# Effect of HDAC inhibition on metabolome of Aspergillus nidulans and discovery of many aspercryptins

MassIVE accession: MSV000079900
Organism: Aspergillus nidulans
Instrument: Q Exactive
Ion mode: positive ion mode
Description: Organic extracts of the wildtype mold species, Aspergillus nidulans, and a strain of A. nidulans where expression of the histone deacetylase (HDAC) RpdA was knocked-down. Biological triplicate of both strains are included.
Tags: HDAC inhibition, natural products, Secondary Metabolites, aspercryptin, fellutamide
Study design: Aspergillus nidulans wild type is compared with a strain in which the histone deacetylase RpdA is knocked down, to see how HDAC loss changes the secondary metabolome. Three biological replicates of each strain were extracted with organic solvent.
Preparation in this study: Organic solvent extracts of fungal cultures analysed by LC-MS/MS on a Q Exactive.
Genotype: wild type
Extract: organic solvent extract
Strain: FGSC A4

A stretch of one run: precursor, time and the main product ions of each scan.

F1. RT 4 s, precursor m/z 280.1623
149.023 ... 1000; 150.026 ... 124; 57.071 ... 105; 167.034 ... 29

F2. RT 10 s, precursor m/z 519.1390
299.061 ... 1000; 167.055 ... 335; 344.976 ... 197; 415.036 ... 138; 91.058 ... 138; 359.028 ... 119; 281.051 ... 114; 149.045 ... 106; 239.095 ... 101; 300.062 ... 59; 223.063 ... 48; 413.266 ... 35; 225.043 ... 33; 221.084 ... 31; 73.048 ... 12; 345.976 ... 10; 128.118 ... 10

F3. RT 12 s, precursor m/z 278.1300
157.049 ... 1000; 149.023 ... 541; 158.053 ... 115; 57.071 ... 49; 133.050 ... 42; 203.091 ... 34; 129.018 ... 30; 185.044 ... 21; 167.034 ... 19; 105.019 ... 15; 157.013 ... 14

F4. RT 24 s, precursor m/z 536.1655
299.062 ... 1000; 415.036 ... 253; 167.055 ... 235; 359.029 ... 131; 281.051 ... 109; 344.976 ... 100; 149.045 ... 87; 239.095 ... 85; 223.064 ... 78; 300.062 ... 67; 91.058 ... 60; 503.107 ... 31; 221.084 ... 25; 433.046 ... 23; 416.036 ... 22; 221.961 ... 12; 225.043 ... 10

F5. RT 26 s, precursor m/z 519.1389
299.062 ... 1000; 167.055 ... 337; 344.976 ... 207; 359.028 ... 156; 91.058 ... 141; 415.037 ... 129; 149.045 ... 124; 281.051 ... 102; 239.095 ... 94; 223.064 ... 58; 300.062 ... 48; 225.043 ... 34; 73.048 ... 30; 221.084 ... 24; 413.266 ... 21; 302.144 ... 21; 301.141 ... 11; 341.017 ... 10

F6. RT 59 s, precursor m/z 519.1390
299.061 ... 1000; 167.055 ... 318; 344.976 ... 196; 91.058 ... 135; 415.036 ... 126; 359.028 ... 121; 281.050 ... 116; 149.045 ... 94; 239.095 ... 83; 223.064 ... 64; 300.061 ... 51; 73.048 ... 38; 225.043 ... 23; 341.016 ... 18; 221.084 ... 12

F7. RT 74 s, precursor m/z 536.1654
299.061 ... 1000; 415.036 ... 265; 167.055 ... 259; 359.028 ... 125; 281.051 ... 108; 149.045 ... 99; 344.976 ... 98; 239.095 ... 78; 223.063 ... 68; 91.058 ... 65; 300.061 ... 57; 416.037 ... 27; 221.084 ... 14; 355.069 ... 12; 503.108 ... 12; 73.048 ... 11; 433.047 ... 11

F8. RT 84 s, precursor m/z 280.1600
149.023 ... 1000; 150.027 ... 124; 57.071 ... 109; 167.034 ... 30

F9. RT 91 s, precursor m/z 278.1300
157.049 ... 1000; 149.023 ... 506; 158.053 ... 108; 57.071 ... 55; 133.050 ... 43; 203.091 ... 39; 129.018 ... 29; 167.034 ... 21; 185.044 ... 19; 105.019 ... 16; 157.013 ... 13

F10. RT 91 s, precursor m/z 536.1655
299.061 ... 1000; 167.055 ... 256; 415.036 ... 229; 359.028 ... 122; 281.050 ... 107; 149.045 ... 100; 239.095 ... 94; 344.976 ... 83; 300.061 ... 74; 223.063 ... 70; 91.058 ... 58; 503.108 ... 41; 221.084 ... 33; 416.036 ... 26

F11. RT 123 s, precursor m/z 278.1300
157.049 ... 1000; 149.023 ... 550; 158.053 ... 109; 57.071 ... 62; 133.050 ... 43; 203.091 ... 32; 129.018 ... 28; 167.034 ... 23; 185.044 ... 21; 105.019 ... 18; 157.013 ... 13

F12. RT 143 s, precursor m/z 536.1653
299.061 ... 1000; 167.055 ... 263; 415.036 ... 250; 359.028 ... 140; 281.051 ... 130; 344.976 ... 117; 149.045 ... 90; 239.095 ... 88; 300.062 ... 75; 91.058 ... 54; 223.064 ... 48; 297.082 ... 32; 416.037 ... 29; 221.084 ... 12; 360.028 ... 12; 341.018 ... 12; 433.048 ... 11

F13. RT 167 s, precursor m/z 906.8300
226.951 ... 1000; 362.926 ... 615; 430.913 ... 303; 294.939 ... 125; 158.964 ... 65; 90.977 ... 41; 498.900 ... 24; 242.925 ... 22; 122.925 ... 20; 258.899 ... 11

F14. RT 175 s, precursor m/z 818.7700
258.899 ... 1000; 242.925 ... 571; 122.925 ... 387; 274.873 ... 234; 190.912 ... 154; 394.874 ... 144; 226.951 ... 120; 378.900 ... 112; 326.886 ... 102; 174.938 ... 56; 106.951 ... 51; 310.912 ... 42; 462.862 ... 31; 342.860 ... 29; 410.848 ... 29; 206.886 ... 26; 446.888 ... 25; 362.925 ... 21; 158.964 ... 19; 90.977 ... 16; 272.934 ... 16; 257.936 ... 14; 256.962 ... 14; 430.913 ... 13; 273.910 ... 12; 259.902 ... 11; 343.025 ... 11; 327.051 ... 10; 136.961 ... 10

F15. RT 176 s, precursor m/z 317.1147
90.977 ... 1000; 180.904 ... 358; 202.886 ... 148; 270.873 ... 113; 180.003 ... 104; 220.896 ... 96; 158.964 ... 59; 180.895 ... 55; 317.116 ... 51; 180.988 ... 48; 249.915 ... 36; 136.062 ... 32; 102.092 ... 21; 164.930 ... 15; 221.919 ... 15; 91.981 ... 14; 299.110 ... 14; 249.060 ... 13; 275.162 ... 13; 248.896 ... 12; 289.908 ... 11; 204.923 ... 11

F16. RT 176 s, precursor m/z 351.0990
309.203 ... 1000; 283.069 ... 363; 310.207 ... 276; 214.006 ... 242; 90.977 ... 133; 74.061 ... 120; 78.956 ... 102; 147.003 ... 92; 281.993 ... 88; 78.977 ... 73; 274.979 ... 71; 101.060 ... 41; 214.990 ... 38; 221.151 ... 33; 283.021 ... 32; 106.951 ... 31; 184.058 ... 30; 215.065 ... 24; 189.037 ... 23; 319.113 ... 22; 174.938 ... 22; 147.014 ... 21; 215.010 ... 21; 106.083 ... 20; 215.965 ... 20; 114.881 ... 18; 62.983 ... 17; 68.992 ... 17; 101.063 ... 16; 61.058 ... 16; 71.086 ... 16; 106.954 ... 16; 53.069 ... 15; 68.901 ... 15; 51.965 ... 14; 77.969 ... 14

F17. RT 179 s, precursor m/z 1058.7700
242.925 ... 1000; 378.900 ... 758; 446.887 ... 589; 430.913 ... 500; 226.951 ... 496; 362.926 ... 462; 122.925 ... 194; 310.912 ... 191; 106.951 ... 112; 174.938 ... 105; 258.899 ... 89; 498.900 ... 81; 158.964 ... 78; 514.875 ... 74; 90.977 ... 60; 294.939 ... 59; 566.887 ... 46; 190.912 ... 42; 124.923 ... 41; 582.863 ... 38; 634.874 ... 30; 462.861 ... 25; 702.862 ... 24; 260.897 ... 20; 394.874 ... 20; 377.937 ... 19; 650.851 ... 18; 379.903 ... 18; 770.854 ... 18; 447.892 ... 14; 431.916 ... 13; 274.873 ... 13; 243.929 ... 12; 718.837 ... 11

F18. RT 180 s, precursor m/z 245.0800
245.078 ... 1000; 108.949 ... 731; 90.977 ... 330; 106.951 ... 102; 203.052 ... 37; 70.066 ... 35; 176.936 ... 35; 86.097 ... 31; 176.066 ... 28; 158.964 ... 27; 112.051 ... 24; 177.024 ... 21; 198.989 ... 20; 147.076 ... 15; 107.954 ... 14; 107.967 ... 11; 213.085 ... 11; 176.993 ... 10

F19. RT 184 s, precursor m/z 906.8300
226.951 ... 1000; 362.926 ... 610; 430.913 ... 294; 294.939 ... 123; 158.964 ... 53; 242.925 ... 49; 122.925 ... 45; 90.977 ... 40; 258.899 ... 24; 106.951 ... 17; 498.901 ... 17; 174.938 ... 12; 378.900 ... 11; 446.886 ... 11; 124.923 ... 10

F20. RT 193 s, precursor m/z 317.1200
180.904 ... 1000; 202.886 ... 355; 220.896 ... 328; 270.873 ... 269; 90.977 ... 74; 196.878 ... 64; 164.930 ... 57; 102.092 ... 45; 180.987 ... 43; 186.912 ... 42; 248.891 ... 39; 249.071 ... 21; 266.892 ... 20; 181.008 ... 18; 136.062 ... 16; 204.922 ... 16

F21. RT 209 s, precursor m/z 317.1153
180.904 ... 1000; 164.930 ... 696; 196.878 ... 423; 186.912 ... 346; 220.896 ... 314; 202.886 ... 270; 270.873 ... 240; 271.889 ... 201; 204.922 ... 139; 96.922 ... 58; 232.917 ... 51; 298.826 ... 46; 102.092 ... 41; 142.948 ... 30; 249.906 ... 30; 112.896 ... 29; 90.977 ... 28; 248.891 ... 28; 123.941 ... 22; 136.062 ... 18; 266.892 ... 18; 107.967 ... 12; 219.083 ... 12; 158.922 ... 12; 139.915 ... 11

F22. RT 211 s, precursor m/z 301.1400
301.141 ... 1000; 180.904 ... 554; 186.912 ... 177; 164.930 ... 155; 254.899 ... 94; 282.852 ... 77; 204.922 ... 59; 245.078 ... 51; 80.948 ... 22; 142.948 ... 20; 96.922 ... 16; 123.941 ... 9; 107.967 ... 9; 89.060 ... 7; 165.013 ... 6; 90.977 ... 6; 171.005 ... 6

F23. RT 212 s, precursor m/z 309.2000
309.203 ... 1000; 164.930 ... 225; 139.915 ... 164; 107.967 ... 55; 180.904 ... 50; 224.885 ... 43; 221.151 ... 38; 80.948 ... 24; 262.841 ... 22; 267.883 ... 19; 59.050 ... 18; 111.042 ... 17; 123.941 ... 15; 186.912 ... 13; 142.948 ... 11; 268.891 ... 10; 90.977 ... 10; 111.117 ... 9; 182.902 ... 9; 96.922 ... 9; 202.885 ... 8; 285.893 ... 7; 98.919 ... 7; 117.091 ... 7; 220.896 ... 7; 237.123 ... 6; 159.021 ... 6; 156.999 ... 6; 246.867 ... 6; 127.048 ... 5; 136.062 ... 5; 196.878 ... 5

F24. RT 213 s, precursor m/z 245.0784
245.078 ... 1000; 107.967 ... 813; 90.977 ... 258; 180.904 ... 242; 186.912 ... 194; 182.902 ... 146; 142.948 ... 136; 204.922 ... 79; 221.931 ... 73; 158.922 ... 63; 86.097 ... 49; 203.052 ... 45; 226.886 ... 35; 160.920 ... 35; 214.940 ... 32; 213.085 ... 32; 158.964 ... 31; 203.921 ... 29; 175.954 ... 27; 70.066 ... 26; 108.949 ... 23; 164.930 ... 19; 188.925 ... 12; 183.174 ... 12; 155.054 ... 12; 87.045 ... 11; 109.971 ... 11; 226.900 ... 11; 61.040 ... 10; 109.102 ... 10; 112.051 ... 9

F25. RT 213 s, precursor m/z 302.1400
302.144 ... 1000; 180.904 ... 597; 245.078 ... 207; 80.948 ... 175; 182.902 ... 129; 164.930 ... 122; 107.967 ... 87; 142.948 ... 71; 186.912 ... 64; 90.977 ... 59; 96.922 ... 57; 123.941 ... 56; 246.082 ... 37; 171.005 ... 29; 254.899 ... 26; 230.042 ... 21; 158.922 ... 21; 216.922 ... 21; 204.923 ... 21; 244.871 ... 18; 284.850 ... 18

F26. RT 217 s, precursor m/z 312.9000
164.930 ... 1000; 91.055 ... 595; 149.023 ... 306; 142.948 ... 62; 249.907 ... 41; 107.967 ... 31; 162.076 ... 21; 141.913 ... 13; 227.925 ... 10

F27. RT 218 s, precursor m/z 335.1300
164.930 ... 1000; 335.125 ... 204; 249.907 ... 151; 107.967 ... 114; 80.948 ... 34; 123.941 ... 15; 165.925 ... 13

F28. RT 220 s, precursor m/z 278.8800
149.023 ... 1000; 180.904 ... 533; 107.967 ... 402; 158.922 ... 122; 57.071 ... 98; 158.053 ... 39; 157.049 ... 33; 167.034 ... 29; 260.870 ... 20

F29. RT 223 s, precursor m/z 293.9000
123.941 ... 1000; 160.060 ... 224; 196.878 ... 138; 174.896 ... 70; 157.050 ... 61; 132.066 ... 43; 107.967 ... 37; 101.060 ... 21; 203.091 ... 17; 208.918 ... 16; 161.064 ... 16; 180.904 ... 12

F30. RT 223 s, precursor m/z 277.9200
107.967 ... 1000; 157.049 ... 926; 180.904 ... 274; 158.053 ... 75; 158.922 ... 66; 133.050 ... 34; 203.091 ... 31; 129.018 ... 25; 192.944 ... 19; 185.044 ... 18; 105.019 ... 16; 142.948 ... 16; 164.930 ... 14; 260.870 ... 12; 157.013 ... 11
